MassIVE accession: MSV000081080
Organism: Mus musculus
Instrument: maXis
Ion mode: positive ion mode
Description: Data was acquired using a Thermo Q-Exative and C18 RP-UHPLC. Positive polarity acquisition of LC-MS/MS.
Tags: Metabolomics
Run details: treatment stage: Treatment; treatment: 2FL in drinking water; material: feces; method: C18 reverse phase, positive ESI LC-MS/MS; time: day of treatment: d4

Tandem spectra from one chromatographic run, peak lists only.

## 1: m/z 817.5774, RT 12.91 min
173.122 176
190.907 167
215.149 187
276.996 165
374.258 184
431.778 159
438.294 167
467.819 315
496.345 198
567.912 162
603.120 192
642.447 170
715.235 162
727.424 187
796.573 192
813.007 162
813.523 204
817.578 999

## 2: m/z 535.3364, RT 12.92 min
90.976 116
100.964 89
151.023 104
162.999 188
195.091 102
221.010 150
229.048 101
233.079 94
254.945 90
262.755 99
271.161 113
285.192 97
301.218 87
328.881 126
353.012 106
409.193 89
520.164 101
535.333 999

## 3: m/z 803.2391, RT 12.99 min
157.113 52
251.194 33
400.285 33
409.270 63
425.198 32
447.299 37
467.316 37
467.820 52
496.350 34
505.344 40
524.347 52
525.357 44
554.897 37
640.402 34
641.935 38
670.448 46
713.980 35
803.236 999

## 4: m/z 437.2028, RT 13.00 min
158.969 121
175.013 118
184.889 112
190.904 108
192.009 133
214.269 125
231.059 110
231.104 120
237.053 127
242.291 118
255.063 125
273.089 108
299.123 106
327.231 196
353.176 106
373.228 106
434.383 131
437.203 999

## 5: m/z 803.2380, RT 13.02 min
157.107 59
175.129 46
186.129 59
203.104 50
228.825 58
331.212 69
389.256 77
525.861 88
554.963 62
563.376 52
612.420 63
714.029 52
737.572 48
750.771 58
761.784 50
778.808 52
800.763 48
803.236 999

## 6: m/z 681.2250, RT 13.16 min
234.185 140
315.199 167
323.045 146
328.243 133
396.251 142
416.946 123
429.305 133
439.159 139
496.850 194
518.180 164
546.910 125
547.087 196
547.882 140
611.419 131
645.206 131
646.010 125
679.474 125
681.225 999

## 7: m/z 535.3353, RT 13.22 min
90.976 118
113.028 83
158.971 113
196.025 79
203.005 83
213.011 102
225.088 83
235.023 91
297.122 95
301.218 174
303.228 82
307.121 88
327.250 95
329.242 85
331.171 85
371.150 80
499.286 97
535.334 999

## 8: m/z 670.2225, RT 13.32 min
305.882 150
337.214 124
371.252 124
386.263 159
395.262 163
437.200 143
468.322 147
495.317 143
504.313 159
525.874 131
560.729 131
651.401 159
652.320 143
666.178 122
667.419 406
667.959 134
668.425 340
670.219 999

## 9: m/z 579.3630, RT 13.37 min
139.034 95
155.046 87
158.969 116
159.039 97
175.039 89
205.047 85
232.069 85
272.052 92
316.847 97
327.228 271
328.234 89
335.282 97
343.228 95
345.205 87
358.227 95
365.088 90
574.421 85
579.361 999

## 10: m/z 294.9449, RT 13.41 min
54.963 111
107.061 111
115.966 999
116.976 102
117.962 882
119.957 200
127.957 100
130.949 116
133.978 370
157.069 102
158.969 313
169.797 111
213.068 102
221.125 106
229.969 224
231.959 113
253.172 153
275.194 109

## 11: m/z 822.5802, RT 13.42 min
99.096 278
158.105 249
233.202 261
288.929 257
317.111 270
342.232 274
429.287 249
497.325 232
554.881 385
584.410 286
699.477 527
728.509 245
737.522 236
759.519 249
795.565 348
803.558 249
818.300 311
822.578 999

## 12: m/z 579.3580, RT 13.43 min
90.975 126
104.008 115
170.061 100
174.994 100
255.065 129
265.073 112
281.876 120
299.200 112
300.219 117
327.230 276
343.230 161
373.238 169
387.082 101
402.183 108
422.172 115
447.006 108
493.253 159
579.362 999
